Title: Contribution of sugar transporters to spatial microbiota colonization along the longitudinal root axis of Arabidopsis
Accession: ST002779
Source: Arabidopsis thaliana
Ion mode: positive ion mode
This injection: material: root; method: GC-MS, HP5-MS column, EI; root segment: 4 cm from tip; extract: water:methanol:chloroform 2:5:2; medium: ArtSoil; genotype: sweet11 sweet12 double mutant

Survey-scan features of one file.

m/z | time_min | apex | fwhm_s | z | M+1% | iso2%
146.1 | 11.80 | 5.7e3 | 2 | - | - | -
103.0 | 11.80 | 5.3e3 | 2 | - | - | -
116.0 | 11.80 | 2.3e3 | 3 | - | - | -
118.0 | 11.80 | 2.1e3 | 3 | - | - | -
114.0 | 11.80 | 1.9e3 | 2 | - | - | -
65.0 | 11.80 | 1.5e3 | 2 | - | - | -
250.1 | 11.81 | 7.3e3 | 2 | 1 | 24 | 10
132.0 | 11.81 | 5.8e3 | 2 | - | - | -
102.0 | 11.81 | 3.0e3 | 2 | - | - | -
71.0 | 11.81 | 2.1e3 | 2 | - | - | -
144.0 | 11.81 | 1.8e3 | 2 | - | - | -
159.0 | 11.81 | 1.6e3 | 3 | - | - | -
85.0 | 11.81 | 1.4e3 | 3 | - | - | -
117.0 | 11.81 | 4.2e3 | 3 | - | - | -
153.0 | 11.82 | 2.4e3 | 2 | - | - | -
173.0 | 11.82 | 1.8e3 | 2 | - | - | -
227.0 | 11.82 | 1.3e3 | 2 | - | - | -
83.0 | 11.82 | 2.2e3 | 2 | - | - | -
187.0 | 11.82 | 1.4e3 | 2 | - | - | -
71.1 | 11.88 | 6.4e3 | 2 | - | - | -
85.1 | 11.88 | 4.4e3 | 2 | - | - | -
99.1 | 11.88 | 1.6e3 | 2 | - | - | -
113.0 | 11.89 | 1.6e3 | 2 | - | - | -
116.0 | 11.93 | 6.5e3 | 2 | - | - | -
177.0 | 11.93 | 2.0e3 | 2 | - | - | -
100.0 | 11.93 | 2.6e3 | 2 | - | - | -
128.0 | 11.93 | 1.8e3 | 4 | - | - | -
244.0 | 11.93 | 1.5e3 | 2 | - | - | -
157.0 | 11.93 | 1.5e3 | 2 | - | - | -
261.1 | 11.93 | 1.3e3 | 2 | 1 | 27 | -
234.1 | 11.93 | 5.1e3 | 2 | - | - | -
191.0 | 11.93 | 2.9e3 | 3 | - | - | -
118.0 | 11.93 | 2.4e3 | 2 | - | - | -
143.0 | 11.93 | 2.3e3 | 2 | - | - | -
141.0 | 11.93 | 1.5e3 | 2 | - | - | -
306.1 | 11.94 | 9.0e3 | 2 | 1 | 30 | 18
117.0 | 11.94 | 8.0e3 | 2 | - | - | -
205.1 | 11.94 | 7.7e3 | 2 | 1 | 25 | -
261.0 | 11.94 | 1.5e3 | 2 | - | - | -
71.0 | 11.94 | 5.7e3 | 2 | - | - | -
